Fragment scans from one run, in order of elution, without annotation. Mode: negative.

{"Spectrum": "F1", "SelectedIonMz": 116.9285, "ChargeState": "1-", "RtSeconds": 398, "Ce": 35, "MZ": [59.013,71.050,73.029,99.925,116.928], "intensity": [1,3,8,100,61]}

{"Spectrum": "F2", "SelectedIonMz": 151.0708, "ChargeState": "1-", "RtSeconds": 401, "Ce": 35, "MZ": [40.986,44.998,86.051,87.050,88.066,106.077,106.974,107.050,151.071], "intensity": [3,6,35,3,100,71,3,9,6]}

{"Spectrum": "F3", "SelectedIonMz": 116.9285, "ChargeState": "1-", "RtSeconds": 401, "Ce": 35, "MZ": [71.050,73.029,99.925,116.928], "intensity": [3,7,100,63]}

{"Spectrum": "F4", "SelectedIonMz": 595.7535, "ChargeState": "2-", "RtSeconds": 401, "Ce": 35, "MZ": [116.071,127.051,128.035,166.061,167.045,184.072,185.056,241.093,287.135,298.115,341.145,346.135,398.167,577.740,586.746,587.247,595.751,827.355], "intensity": [2,2,4,5,3,16,2,2,2,4,2,5,8,2,15,3,100,5]}

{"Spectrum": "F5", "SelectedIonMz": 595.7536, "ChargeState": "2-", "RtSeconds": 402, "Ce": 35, "MZ": [116.071,127.051,128.035,166.062,167.046,178.298,184.072,185.056,185.076,241.094,298.115,346.136,398.167,399.170,587.248,587.749,597.255,828.357], "intensity": [12,17,19,31,16,23,100,13,18,16,16,21,36,19,85,45,21,20]}

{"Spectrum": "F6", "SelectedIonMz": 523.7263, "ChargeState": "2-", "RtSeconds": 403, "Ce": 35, "MZ": [96.008,116.071,127.050,128.035,166.061,167.045,178.300,184.072,202.082,287.135,398.166,413.174,422.180,505.714,514.719,515.220,523.724,827.355], "intensity": [4,6,5,2,29,2,4,44,14,3,12,6,2,4,27,12,100,6]}

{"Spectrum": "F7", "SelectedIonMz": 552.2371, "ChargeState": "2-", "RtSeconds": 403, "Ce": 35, "MZ": [96.008,113.035,116.071,127.050,166.061,167.045,178.298,184.072,185.056,223.083,241.093,259.104,398.166,534.226,543.230,543.730,552.235,827.358], "intensity": [3,10,4,14,6,7,11,13,3,3,18,5,10,3,19,6,100,5]}

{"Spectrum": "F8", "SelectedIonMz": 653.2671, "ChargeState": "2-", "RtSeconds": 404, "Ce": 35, "MZ": [127.051,128.035,166.062,167.046,184.072,185.056,241.094,287.135,398.167,611.736,617.736,626.741,635.254,635.748,644.260,644.760,653.265,827.355], "intensity": [3,5,5,4,18,4,4,3,13,3,3,6,6,9,34,13,100,7]}

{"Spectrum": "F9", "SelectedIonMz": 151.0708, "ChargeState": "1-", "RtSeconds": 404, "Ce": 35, "MZ": [43.988,44.998,46.018,54.999,72.928,86.051,88.066,106.077,107.050,133.086,134.149,137.076,145.016,151.070], "intensity": [3,6,3,3,3,39,100,61,97,3,3,3,3,10]}

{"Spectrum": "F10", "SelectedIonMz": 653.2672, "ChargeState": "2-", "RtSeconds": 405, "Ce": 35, "MZ": [127.051,128.035,166.062,167.046,184.072,185.056,241.094,398.167,399.170,596.253,618.237,627.244,635.756,636.251,644.762,645.262,654.769,828.359], "intensity": [9,11,11,9,42,8,9,23,12,9,9,18,15,23,100,43,14,15]}

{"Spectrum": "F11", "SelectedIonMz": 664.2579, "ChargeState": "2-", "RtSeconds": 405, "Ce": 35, "MZ": [166.062,167.045,178.299,184.072,363.127,396.114,398.166,408.114,420.149,606.741,628.727,637.733,646.246,646.740,655.250,655.751,664.256,849.337], "intensity": [3,2,6,9,2,3,4,3,19,3,2,4,4,4,32,12,100,8]}

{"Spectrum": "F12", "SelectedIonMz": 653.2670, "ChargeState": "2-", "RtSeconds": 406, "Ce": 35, "MZ": [128.034,166.061,178.290,178.301,184.072,185.075,241.093,398.167,399.169,618.735,627.743,636.254,636.751,645.262,645.763,654.768,655.268,829.358], "intensity": [10,9,13,22,33,12,10,15,8,8,17,13,14,100,33,78,11,13]}

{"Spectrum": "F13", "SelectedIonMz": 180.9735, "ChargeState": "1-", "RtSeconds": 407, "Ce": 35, "MZ": [44.998,49.003,66.999,68.995,90.904,92.919,92.993,93.034,94.993,97.009,104.995,112.985,136.909,136.983,141.163,144.841,170.910,180.972], "intensity": [100,27,2,11,6,24,40,2,2,2,2,3,2,17,1,2,1,1]}

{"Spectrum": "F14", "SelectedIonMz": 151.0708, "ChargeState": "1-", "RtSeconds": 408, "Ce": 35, "MZ": [44.998,46.921,75.005,86.051,88.066,106.077,107.050,132.136,142.854,151.070], "intensity": [4,3,4,36,100,71,4,4,3,10]}

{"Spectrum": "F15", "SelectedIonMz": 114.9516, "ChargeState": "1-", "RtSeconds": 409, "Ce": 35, "MZ": [41.998,44.998,47.002,66.999,68.995,71.013,94.121,97.931,97.964,114.951], "intensity": [18,28,36,17,55,18,8,100,8,95]}

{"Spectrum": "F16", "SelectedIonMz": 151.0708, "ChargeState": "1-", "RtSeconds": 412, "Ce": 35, "MZ": [44.998,54.998,73.922,73.926,78.989,86.051,88.066,99.943,106.077,107.050,151.070], "intensity": [5,5,4,3,3,39,100,3,67,3,9]}

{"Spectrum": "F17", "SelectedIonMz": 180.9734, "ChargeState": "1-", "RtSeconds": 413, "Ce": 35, "MZ": [44.998,49.003,52.036,54.942,61.076,68.995,90.904,92.919,92.993,93.034,94.994,112.985,117.015,124.123,136.909,136.983,163.082], "intensity": [100,28,1,1,1,12,5,24,42,2,2,6,2,1,3,20,1]}

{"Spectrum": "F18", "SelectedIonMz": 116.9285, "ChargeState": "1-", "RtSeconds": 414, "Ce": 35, "MZ": [49.008,59.013,71.050,73.029,99.925,116.928], "intensity": [1,1,3,6,100,57]}

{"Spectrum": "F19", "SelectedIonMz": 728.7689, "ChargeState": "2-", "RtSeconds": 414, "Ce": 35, "MZ": [96.969,128.035,149.609,149.619,149.629,167.045,184.072,398.167,586.746,670.773,671.275,679.777,680.279,719.761,720.262,728.766,827.356,828.358], "intensity": [4,4,4,6,5,3,14,13,3,9,6,20,19,9,11,100,14,5]}

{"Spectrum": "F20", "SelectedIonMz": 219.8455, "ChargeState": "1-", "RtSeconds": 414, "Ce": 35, "MZ": [50.032,59.013,64.038,67.940,129.866,211.782], "intensity": [18,100,18,18,61,20]}

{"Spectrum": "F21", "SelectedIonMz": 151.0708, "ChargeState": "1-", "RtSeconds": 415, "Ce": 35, "MZ": [40.904,44.998,50.013,68.995,71.995,86.051,88.066,106.077,120.919,131.067,151.070], "intensity": [3,5,3,2,3,38,100,61,3,3,7]}

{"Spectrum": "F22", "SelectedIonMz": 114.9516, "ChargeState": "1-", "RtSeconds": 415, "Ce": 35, "MZ": [41.998,44.014,44.998,47.002,66.999,68.995,97.003,97.931,114.951], "intensity": [16,12,28,33,19,53,9,100,72]}

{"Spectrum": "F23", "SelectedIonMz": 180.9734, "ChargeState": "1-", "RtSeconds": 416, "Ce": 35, "MZ": [41.003,42.029,44.998,46.988,49.003,66.999,68.995,90.904,92.919,92.993,94.993,96.988,104.995,112.985,115.935,116.996,135.902,136.983], "intensity": [2,1,100,1,29,2,13,5,23,44,2,2,1,6,2,2,1,16]}

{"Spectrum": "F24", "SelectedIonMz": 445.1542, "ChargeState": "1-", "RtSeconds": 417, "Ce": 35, "MZ": [96.960,112.985,335.185,445.152], "intensity": [100,1,2,4]}

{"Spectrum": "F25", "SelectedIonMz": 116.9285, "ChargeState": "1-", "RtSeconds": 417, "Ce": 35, "MZ": [49.008,59.013,71.050,73.029,99.925,100.925,116.928], "intensity": [1,1,2,7,100,1,55]}

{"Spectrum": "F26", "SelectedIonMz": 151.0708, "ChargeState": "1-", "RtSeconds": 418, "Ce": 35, "MZ": [44.998,86.051,88.066,93.034,106.077,107.050,122.102,139.966,151.070], "intensity": [8,36,100,3,61,3,3,3,9]}

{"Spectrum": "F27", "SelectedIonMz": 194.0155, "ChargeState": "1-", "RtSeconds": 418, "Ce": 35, "MZ": [43.911,44.998,57.070,77.096,119.024,146.122,147.019,156.847,160.996,178.991,180.832], "intensity": [5,8,6,6,33,6,100,6,5,51,6]}

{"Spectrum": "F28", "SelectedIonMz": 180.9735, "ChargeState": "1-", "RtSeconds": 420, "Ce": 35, "MZ": [41.003,44.998,46.988,49.004,63.059,66.999,67.019,68.995,76.037,90.904,92.919,92.993,94.993,104.995,112.985,136.909,136.983], "intensity": [2,100,2,31,2,2,2,13,1,6,22,42,2,2,6,2,24]}

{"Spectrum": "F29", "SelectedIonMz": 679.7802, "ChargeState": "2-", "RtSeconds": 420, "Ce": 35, "MZ": [128.035,166.061,167.046,178.298,184.072,185.056,241.093,398.167,484.179,514.189,586.748,664.774,665.274,670.772,671.272,679.777,825.196,827.357], "intensity": [3,3,3,18,12,4,4,9,5,4,3,2,3,12,4,100,3,6]}

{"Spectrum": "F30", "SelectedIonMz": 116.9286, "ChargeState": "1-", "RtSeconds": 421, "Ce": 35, "MZ": [71.050,73.029,99.925,116.928], "intensity": [2,7,100,58]}

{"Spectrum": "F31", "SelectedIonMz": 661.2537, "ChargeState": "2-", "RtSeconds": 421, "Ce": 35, "MZ": [104.035,127.051,128.035,137.072,166.062,167.046,184.072,265.130,283.140,397.183,479.192,504.224,536.214,566.225,609.227,652.247,652.747,661.252], "intensity": [2,5,4,4,3,5,9,21,29,12,2,3,8,3,3,20,9,100]}

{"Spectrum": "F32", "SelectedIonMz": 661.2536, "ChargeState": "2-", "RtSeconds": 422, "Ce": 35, "MZ": [127.051,128.035,137.072,166.062,167.046,184.072,265.130,266.133,283.140,284.143,397.183,398.186,536.214,537.217,609.229,652.748,653.248,662.755], "intensity": [16,15,12,11,19,33,68,20,100,30,37,17,18,16,12,81,41,25]}

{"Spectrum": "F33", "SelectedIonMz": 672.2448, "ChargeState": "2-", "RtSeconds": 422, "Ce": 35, "MZ": [127.051,137.071,167.046,178.294,184.072,265.129,283.140,284.143,397.183,450.123,501.174,558.195,588.205,609.225,663.236,663.737,672.242,929.288], "intensity": [3,3,3,2,4,20,31,2,12,2,3,6,3,2,21,9,100,2]}

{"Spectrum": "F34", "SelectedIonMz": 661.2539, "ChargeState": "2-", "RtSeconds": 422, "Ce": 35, "MZ": [127.051,128.035,137.072,166.062,167.046,184.072,265.130,266.133,283.140,284.143,397.183,398.186,536.214,537.216,653.249,653.748,662.755,663.256], "intensity": [9,9,7,7,12,19,37,14,54,24,19,12,8,10,60,22,100,12]}

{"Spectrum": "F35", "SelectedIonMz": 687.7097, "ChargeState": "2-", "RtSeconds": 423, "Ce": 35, "MZ": [127.051,137.071,167.045,178.299,184.072,265.129,283.140,397.182,466.125,504.224,647.702,648.199,656.707,657.208,672.703,678.703,679.203,687.707], "intensity": [4,4,4,12,7,21,29,9,5,5,4,3,52,21,3,9,9,100]}

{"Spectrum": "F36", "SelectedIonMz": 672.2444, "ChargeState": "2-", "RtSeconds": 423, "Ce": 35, "MZ": [127.051,137.071,167.046,178.291,178.301,184.072,265.130,266.133,283.140,284.143,397.183,398.186,502.177,558.194,559.198,663.738,664.237,664.734], "intensity": [9,13,10,9,10,14,62,17,100,23,32,15,8,15,11,72,34,8]}

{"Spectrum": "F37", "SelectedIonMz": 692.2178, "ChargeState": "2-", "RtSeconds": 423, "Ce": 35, "MZ": [137.071,178.294,184.072,265.129,283.140,397.183,423.090,566.225,610.142,665.200,665.700,673.708,674.205,674.706,682.712,683.209,683.711,692.217], "intensity": [11,25,10,37,53,21,7,7,9,41,26,19,100,73,8,40,31,16]}

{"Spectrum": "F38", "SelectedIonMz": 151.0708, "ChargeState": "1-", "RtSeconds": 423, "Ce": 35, "MZ": [44.998,54.999,82.993,86.051,88.066,106.077,151.070], "intensity": [5,3,3,38,100,65,7]}

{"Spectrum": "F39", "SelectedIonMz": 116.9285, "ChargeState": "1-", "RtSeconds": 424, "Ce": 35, "MZ": [59.013,71.050,73.029,99.925,116.928], "intensity": [1,2,7,100,60]}

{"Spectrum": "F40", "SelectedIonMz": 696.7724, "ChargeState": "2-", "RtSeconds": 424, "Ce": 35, "MZ": [127.051,128.035,137.071,167.046,178.299,184.072,265.130,283.140,284.143,331.140,397.183,607.251,608.253,609.226,637.260,687.764,688.265,696.770], "intensity": [5,3,4,5,3,7,24,34,3,4,13,17,5,4,6,21,17,100]}

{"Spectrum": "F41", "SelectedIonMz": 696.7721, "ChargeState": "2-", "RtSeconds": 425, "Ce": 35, "MZ": [127.051,128.035,137.072,167.046,184.072,265.130,266.133,283.140,284.144,331.141,397.183,398.186,607.252,608.254,688.267,688.766,689.268,698.274], "intensity": [15,12,13,17,22,66,17,100,27,13,38,16,29,33,80,43,13,54]}

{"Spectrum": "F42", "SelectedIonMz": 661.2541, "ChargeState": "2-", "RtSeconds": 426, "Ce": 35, "MZ": [127.051,128.035,137.072,166.062,167.046,178.295,184.072,265.130,283.140,397.183,504.224,536.213,566.224,609.226,652.247,652.741,653.241,661.251], "intensity": [8,7,8,6,8,9,16,36,54,17,5,11,8,5,17,36,11,100]}

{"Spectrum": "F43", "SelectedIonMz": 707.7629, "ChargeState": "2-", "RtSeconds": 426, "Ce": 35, "MZ": [127.051,137.072,167.046,184.072,265.130,283.140,284.143,297.085,397.183,444.153,572.211,607.251,629.233,630.235,659.243,698.756,699.257,707.761], "intensity": [3,4,4,4,22,35,3,4,15,3,3,3,12,3,3,21,18,100]}

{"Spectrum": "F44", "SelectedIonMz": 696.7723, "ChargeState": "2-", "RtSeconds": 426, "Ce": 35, "MZ": [127.051,137.072,167.046,178.294,184.072,265.130,266.133,283.140,284.143,397.183,398.186,607.251,608.254,609.256,688.768,689.267,698.274,698.775], "intensity": [12,10,11,14,15,44,19,63,25,21,13,14,21,11,63,27,100,23]}

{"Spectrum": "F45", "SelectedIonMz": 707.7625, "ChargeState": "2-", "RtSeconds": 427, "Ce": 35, "MZ": [127.051,137.072,167.046,184.072,265.130,266.133,283.140,284.143,297.085,397.183,398.186,629.232,630.235,693.257,699.257,699.757,700.257,709.263], "intensity": [11,14,9,10,66,17,100,27,11,37,15,23,25,10,71,38,16,70]}

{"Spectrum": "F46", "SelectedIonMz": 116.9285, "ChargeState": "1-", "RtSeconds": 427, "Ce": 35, "MZ": [71.050,73.029,99.925,116.928], "intensity": [2,6,100,59]}

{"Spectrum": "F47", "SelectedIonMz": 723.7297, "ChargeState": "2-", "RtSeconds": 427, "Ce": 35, "MZ": [127.051,137.072,167.046,178.299,184.072,265.130,283.140,284.143,397.183,434.076,644.203,661.171,701.230,701.733,714.221,714.722,715.222,723.728], "intensity": [3,5,3,7,4,20,29,4,9,3,4,4,7,4,7,11,8,100]}

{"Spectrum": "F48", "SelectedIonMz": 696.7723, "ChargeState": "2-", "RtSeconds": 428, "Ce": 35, "MZ": [127.051,178.295,265.130,266.133,283.140,284.143,346.419,499.083,608.257,609.251,618.091,689.265,689.763,698.771,702.467,733.633,913.865,1028.756], "intensity": [12,100,34,14,39,20,12,11,12,11,11,63,12,53,10,10,11,10]}

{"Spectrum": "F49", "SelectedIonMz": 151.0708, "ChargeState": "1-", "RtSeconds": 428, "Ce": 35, "MZ": [40.052,48.024,82.994,86.051,88.066,100.873,106.077,107.050,127.914,138.017,145.075,151.070], "intensity": [3,3,4,35,100,3,65,4,3,3,3,4]}

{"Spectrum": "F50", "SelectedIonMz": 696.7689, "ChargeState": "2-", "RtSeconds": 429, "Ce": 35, "MZ": [127.051,128.035,137.072,167.046,184.072,265.130,283.140,331.140,380.156,397.183,607.251,608.253,637.261,679.252,687.765,688.258,688.759,696.770], "intensity": [14,10,12,14,16,66,100,11,11,22,37,12,18,11,14,70,54,73]}

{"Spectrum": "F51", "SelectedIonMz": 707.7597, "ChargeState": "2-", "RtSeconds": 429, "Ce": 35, "MZ": [96.009,127.051,137.071,167.045,265.130,283.140,284.143,297.085,397.183,444.153,572.210,607.251,629.232,630.234,698.756,699.249,699.749,707.760], "intensity": [9,9,13,11,68,100,9,10,16,9,9,11,22,9,10,51,41,49]}

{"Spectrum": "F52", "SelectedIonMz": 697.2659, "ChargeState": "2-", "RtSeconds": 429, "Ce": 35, "MZ": [127.051,137.072,167.046,184.072,265.130,283.140,284.143,331.140,380.156,397.183,607.251,608.253,637.261,679.252,687.764,688.257,688.758,697.263], "intensity": [5,5,6,6,27,41,4,5,6,6,15,4,8,5,5,33,23,100]}

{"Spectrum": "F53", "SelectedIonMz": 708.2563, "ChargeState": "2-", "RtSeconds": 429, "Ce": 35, "MZ": [96.009,127.051,137.072,149.620,167.046,265.130,283.140,284.143,297.085,380.157,397.184,398.167,572.212,629.233,698.755,699.249,699.751,708.255], "intensity": [5,5,5,5,4,29,46,6,5,7,8,4,4,14,5,24,21,100]}

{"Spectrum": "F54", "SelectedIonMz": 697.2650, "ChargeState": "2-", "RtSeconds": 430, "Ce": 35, "MZ": [127.051,137.072,167.046,184.072,265.130,283.140,284.143,331.140,380.156,397.183,607.251,608.253,637.261,679.252,688.257,688.758,689.259,697.263], "intensity": [6,6,7,7,30,47,6,5,7,5,15,6,9,5,32,25,11,100]}

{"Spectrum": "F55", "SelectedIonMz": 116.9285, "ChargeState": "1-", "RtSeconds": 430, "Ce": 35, "MZ": [71.050,73.029,99.925,116.928], "intensity": [2,7,100,55]}

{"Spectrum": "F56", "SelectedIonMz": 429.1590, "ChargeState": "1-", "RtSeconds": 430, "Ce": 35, "MZ": [96.960,319.190,429.158], "intensity": [100,1,4]}

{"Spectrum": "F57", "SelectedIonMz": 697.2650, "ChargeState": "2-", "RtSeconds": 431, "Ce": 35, "MZ": [96.008,149.605,149.615,149.625,149.634,184.072,265.129,266.132,283.140,284.143,607.248,608.256,609.254,638.264,689.258,689.760,698.766,699.266], "intensity": [13,19,33,34,23,12,46,22,68,28,13,17,15,13,85,33,100,25]}

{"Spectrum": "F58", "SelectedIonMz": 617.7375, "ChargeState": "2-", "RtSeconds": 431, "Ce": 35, "MZ": [127.051,128.035,137.072,164.071,166.062,167.046,178.297,184.072,265.130,283.140,397.183,479.192,608.236,608.731,609.229,617.735,723.261,820.278], "intensity": [6,5,4,7,3,5,4,6,25,34,13,15,4,28,9,100,4,4]}

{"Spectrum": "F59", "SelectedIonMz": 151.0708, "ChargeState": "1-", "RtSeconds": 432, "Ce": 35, "MZ": [44.998,74.904,80.938,86.051,88.066,106.077,151.070], "intensity": [6,3,3,32,100,66,7]}

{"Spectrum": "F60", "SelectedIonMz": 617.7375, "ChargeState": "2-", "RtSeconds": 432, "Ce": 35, "MZ": [127.051,128.035,137.072,164.071,167.046,184.072,265.130,266.133,283.140,284.143,397.183,398.186,479.192,480.195,609.232,609.732,610.231,619.239], "intensity": [23,19,13,21,16,22,73,24,97,29,34,16,30,26,100,47,13,14]}

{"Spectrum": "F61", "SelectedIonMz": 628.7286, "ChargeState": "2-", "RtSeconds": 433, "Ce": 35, "MZ": [127.051,137.072,167.046,184.072,206.054,265.130,283.140,397.183,444.153,501.174,519.184,609.227,619.722,620.221,628.726,648.226,745.243,842.258], "intensity": [3,4,4,4,3,23,31,11,4,16,3,2,20,6,100,3,8,4]}

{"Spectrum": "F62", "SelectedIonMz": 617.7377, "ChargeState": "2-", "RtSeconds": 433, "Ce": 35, "MZ": [127.051,128.035,137.072,164.071,167.046,184.072,265.130,266.133,283.140,284.143,397.183,398.186,479.192,480.195,481.198,609.733,610.234,619.239], "intensity": [15,13,10,13,11,16,46,21,61,28,20,15,17,19,10,64,35,100]}

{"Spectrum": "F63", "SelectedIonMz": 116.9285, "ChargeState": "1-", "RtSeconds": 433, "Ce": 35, "MZ": [66.998,71.050,73.029,99.925,116.928], "intensity": [2,2,5,100,58]}

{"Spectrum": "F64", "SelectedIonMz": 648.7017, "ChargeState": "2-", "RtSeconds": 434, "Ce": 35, "MZ": [127.051,265.130,283.140,397.183,479.192,523.109,591.135,621.683,622.184,630.191,630.689,631.190,634.140,635.128,639.694,640.195,648.700,846.183], "intensity": [11,51,74,31,13,19,12,69,22,13,100,31,15,19,60,15,86,15]}

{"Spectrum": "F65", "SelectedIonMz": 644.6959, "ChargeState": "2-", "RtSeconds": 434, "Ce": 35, "MZ": [127.051,137.072,167.046,178.295,184.072,265.130,283.140,397.183,434.076,533.111,548.159,622.197,622.698,635.187,635.689,636.185,644.694,777.180], "intensity": [5,6,4,6,6,24,32,10,4,6,4,20,14,7,11,5,100,4]}

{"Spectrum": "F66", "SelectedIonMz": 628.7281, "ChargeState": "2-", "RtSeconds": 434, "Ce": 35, "MZ": [127.051,137.072,167.046,184.072,265.130,266.133,283.140,284.143,397.183,398.186,444.153,501.174,502.177,620.223,620.722,631.219,746.246,843.262], "intensity": [16,15,13,15,78,26,100,29,31,14,10,43,38,79,36,14,22,14]}

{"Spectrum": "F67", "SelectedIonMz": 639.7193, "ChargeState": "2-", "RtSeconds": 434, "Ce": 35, "MZ": [127.051,137.072,167.046,178.300,265.130,283.140,397.183,479.192,501.174,523.155,629.714,630.215,630.712,631.208,639.717,652.199,767.224,864.241], "intensity": [4,5,4,3,22,29,10,4,16,4,5,4,4,4,100,4,7,3]}

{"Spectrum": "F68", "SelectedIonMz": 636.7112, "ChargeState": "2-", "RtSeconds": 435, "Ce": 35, "MZ": [127.051,137.072,178.293,178.303,184.072,265.129,283.140,351.061,397.183,479.192,517.141,627.706,628.204,636.710,646.184,664.194,761.209,858.227], "intensity": [5,4,14,5,4,25,27,4,13,5,14,7,4,100,8,6,9,4]}

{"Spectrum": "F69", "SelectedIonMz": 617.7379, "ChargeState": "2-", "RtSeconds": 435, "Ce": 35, "MZ": [127.051,178.292,178.302,199.952,209.147,265.129,283.140,284.143,287.853,320.454,397.183,398.184,462.072,610.235,610.733,619.238,619.739,1193.552], "intensity": [5,22,12,4,4,10,15,11,4,4,4,5,5,22,6,100,30,4]}

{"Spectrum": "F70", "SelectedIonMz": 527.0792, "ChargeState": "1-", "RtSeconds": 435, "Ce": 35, "MZ": [63.962,92.050,156.012,157.015,252.044,253.047], "intensity": [3,2,100,1,56,1]}

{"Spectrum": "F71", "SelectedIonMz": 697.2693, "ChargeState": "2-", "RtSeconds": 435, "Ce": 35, "MZ": [127.051,128.035,137.072,167.046,178.300,184.072,265.130,283.140,284.144,331.140,397.183,607.252,608.254,637.261,687.766,688.260,688.759,697.266], "intensity": [6,5,5,7,12,9,32,48,5,5,12,17,7,9,12,26,21,100]}

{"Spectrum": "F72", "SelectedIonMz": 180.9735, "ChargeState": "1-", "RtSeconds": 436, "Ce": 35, "MZ": [44.998,46.988,49.003,60.002,66.999,67.019,68.995,83.925,90.904,90.907,92.919,92.993,94.993,104.995,112.985,132.990,136.983,162.088], "intensity": [100,1,28,1,3,2,11,1,5,1,18,44,2,2,4,2,18,1]}

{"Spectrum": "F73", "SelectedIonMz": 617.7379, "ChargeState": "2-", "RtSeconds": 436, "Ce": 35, "MZ": [127.051,128.035,137.072,164.071,167.046,184.072,265.130,266.133,283.140,284.143,380.156,397.183,479.193,480.195,608.235,609.226,609.726,610.226], "intensity": [23,16,13,17,17,16,66,13,100,17,13,21,32,14,10,73,54,10]}

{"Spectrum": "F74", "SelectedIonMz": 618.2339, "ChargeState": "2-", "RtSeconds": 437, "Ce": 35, "MZ": [127.051,128.035,137.072,164.071,167.046,184.072,265.130,283.140,380.157,397.183,479.192,608.235,608.731,609.226,609.726,618.232,723.262,820.277], "intensity": [9,7,7,8,6,9,35,48,6,12,20,7,15,38,8,100,6,8]}

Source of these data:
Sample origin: Homo sapiens
Instrument: Thermo Orbitrap Fusion Lumos Tribrid
Preparation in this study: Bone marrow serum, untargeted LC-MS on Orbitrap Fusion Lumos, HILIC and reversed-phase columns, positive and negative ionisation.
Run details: time: day 28 after CAR T infusion; method: reversed-phase negative; clinical group: leukemia, short-term responder to CD19 CAR T therapy; material: bone marrow serum; treatment: CD19 CAR T cell therapy
Title: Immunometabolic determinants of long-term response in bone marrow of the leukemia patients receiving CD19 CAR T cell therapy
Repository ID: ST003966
